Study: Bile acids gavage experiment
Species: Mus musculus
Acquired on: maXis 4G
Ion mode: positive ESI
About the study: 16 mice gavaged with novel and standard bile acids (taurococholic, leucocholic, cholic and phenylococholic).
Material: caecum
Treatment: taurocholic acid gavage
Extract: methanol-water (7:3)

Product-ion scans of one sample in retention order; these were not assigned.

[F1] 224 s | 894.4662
147.116 221
215.140 287
316.183 344
429.269 447
489.265 274
540.305 234
558.309 788
639.369 226
657.383 535
658.389 242
786.426 591
787.424 351
892.444 223
894.465 999

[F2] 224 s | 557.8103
86.101 204
120.084 166
136.078 163
172.118 209
173.130 190
201.085 140
213.162 183
217.137 999
227.178 210
229.152 138
245.131 250
260.199 172
327.201 318
486.290 401

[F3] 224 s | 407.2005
86.101 78
120.085 999
129.106 124
147.116 106
155.084 217
169.137 147
207.111 194
213.163 314
214.162 76
235.106 89
249.127 97
294.183 102
302.149 103
351.202 131

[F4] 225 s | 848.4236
229.117 80
328.189 138
429.198 204
443.213 497
444.217 111
487.249 80
514.290 277
515.288 75
542.283 999
543.287 337
807.999 119
844.471 183
845.461 176
846.473 158

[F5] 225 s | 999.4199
159.099 213
234.146 999
272.124 229
274.102 208
387.151 845
420.224 721
545.228 222
573.230 956
574.229 303
630.253 707
760.361 258
793.325 468
817.389 275
931.437 299

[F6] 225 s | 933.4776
136.080 43
147.117 58
187.109 85
201.125 47
229.157 59
357.179 42
358.199 42
444.213 69
477.251 54
487.235 48
507.224 41
520.266 47
585.296 49
933.484 999

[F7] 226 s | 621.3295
136.076 233
143.120 552
171.114 493
200.140 844
201.127 164
228.134 335
229.120 222
244.162 196
263.139 303
286.138 392
300.159 277
341.216 999
342.219 275
619.346 366

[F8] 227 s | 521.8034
120.084 999
143.120 714
171.115 831
185.093 272
217.133 197
231.170 278
259.164 311
263.138 207
318.182 205
329.191 284
363.219 630
363.718 264
428.259 480
436.751 331

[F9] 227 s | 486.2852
86.102 52
120.083 54
122.065 52
126.057 59
129.104 75
138.057 98
166.052 999
199.182 119
227.177 93
240.134 53
242.153 59
243.132 125
245.184 83
295.165 150

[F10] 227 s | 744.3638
136.078 201
247.112 826
260.088 145
283.174 397
331.122 241
384.157 177
402.163 340
515.246 290
529.280 999
530.283 474
531.285 175
741.420 306
742.417 185
744.371 160

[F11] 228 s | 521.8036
120.084 999
143.120 629
171.115 561
185.094 270
217.134 147
245.130 117
259.165 123
298.178 147
318.179 125
329.193 230
363.218 438
363.720 180
428.259 327
436.751 171

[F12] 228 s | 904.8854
301.100 196
430.144 433
531.196 481
614.227 581
632.236 243
685.267 999
686.268 319
703.280 560
704.280 230
816.361 676
817.361 237
894.343 772
895.346 355
904.889 353

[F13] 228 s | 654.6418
130.070 122
136.078 999
137.079 198
147.115 168
159.093 225
199.180 127
233.126 135
250.122 145
263.138 137
331.182 127
363.215 133
391.200 124
412.713 120
637.250 219

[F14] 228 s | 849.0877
263.141 129
270.181 176
279.129 130
359.204 999
360.205 217
399.224 362
458.263 214
542.277 128
735.378 127
808.009 332
845.491 175
846.453 197
846.916 136
847.452 392

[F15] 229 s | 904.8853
259.092 260
301.106 280
303.171 322
360.133 253
430.145 348
531.186 494
614.228 649
685.271 999
686.262 269
703.290 426
816.355 621
894.345 329
895.343 372
904.881 230

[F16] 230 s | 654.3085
86.101 213
136.078 832
147.079 892
199.181 291
201.126 426
212.102 375
227.172 213
260.164 298
263.140 316
279.138 211
296.195 243
325.188 261
471.252 999
513.304 308

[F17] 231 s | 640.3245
120.084 287
185.166 267
213.159 578
215.140 302
263.139 999
264.147 253
272.162 241
291.168 246
319.164 349
327.201 233
377.186 238
474.239 282
585.295 274
585.360 248

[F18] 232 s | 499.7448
86.101 58
129.106 50
136.079 173
147.115 105
156.104 54
183.113 76
201.124 999
202.126 95
217.083 68
229.117 111
278.151 166
279.097 60
380.144 154
391.236 56

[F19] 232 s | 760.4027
120.085 156
157.097 284
185.093 198
332.156 333
373.224 129
419.188 169
420.188 176
500.247 513
501.254 224
518.260 289
519.264 145
674.349 184
758.386 260
760.401 999

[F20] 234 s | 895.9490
251.102 285
263.140 117
380.142 742
381.142 117
475.225 637
476.219 160
493.226 889
494.228 311
649.842 156
650.840 105
689.356 376
690.358 137
892.466 110
895.953 999

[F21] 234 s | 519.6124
86.100 265
136.075 276
173.128 581
175.075 451
175.121 602
201.123 533
203.067 387
227.103 408
288.152 350
298.138 437
355.161 469
385.171 328
487.296 999
488.300 326

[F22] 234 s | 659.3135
136.078 999
159.094 224
201.125 223
215.140 711
229.154 137
233.133 128
251.104 185
258.143 111
261.123 135
276.156 138
398.722 127
407.196 125
637.244 189
659.311 196

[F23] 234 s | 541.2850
86.100 418
120.083 360
129.105 272
159.093 215
175.121 218
199.181 999
200.181 291
204.132 191
211.140 196
215.135 321
227.173 402
233.162 224
263.138 197
296.193 207

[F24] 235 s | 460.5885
120.084 650
129.106 266
147.115 144
159.115 162
207.113 999
208.115 143
215.140 160
235.107 343
244.130 212
244.165 419
249.122 245
277.119 191
364.148 208
414.234 124

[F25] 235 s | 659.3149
86.102 162
129.104 113
130.090 134
136.078 999
159.095 134
215.139 636
216.099 111
229.154 183
233.128 180
261.121 141
470.263 104
522.220 100
637.255 108
659.313 174

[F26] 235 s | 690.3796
120.085 243
147.115 158
187.107 225
215.131 143
244.165 999
263.140 134
277.116 134
316.163 169
463.216 180
477.231 117
657.392 144
687.356 147
688.371 119
690.377 831

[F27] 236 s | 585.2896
86.101 132
120.084 133
136.079 123
138.055 98
159.097 126
166.052 999
180.102 126
183.148 100
185.164 109
197.127 112
213.159 143
215.138 96
233.160 111
295.163 176

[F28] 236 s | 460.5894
120.084 648
129.105 188
180.098 163
187.105 155
207.113 999
208.117 134
215.139 181
235.109 292
244.128 218
244.165 569
249.122 166
277.116 252
334.139 127
364.150 300

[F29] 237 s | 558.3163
86.102 243
129.104 211
136.044 441
173.130 999
175.119 163
199.181 164
201.124 459
242.150 198
263.131 175
312.189 211
314.173 170
555.285 346
556.284 398
556.358 170

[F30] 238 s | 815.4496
244.163 394
276.164 254
389.245 408
404.160 504
428.250 202
470.262 999
471.259 349
499.231 428
517.242 489
598.296 325
599.297 221
616.317 435
698.453 211
815.455 478
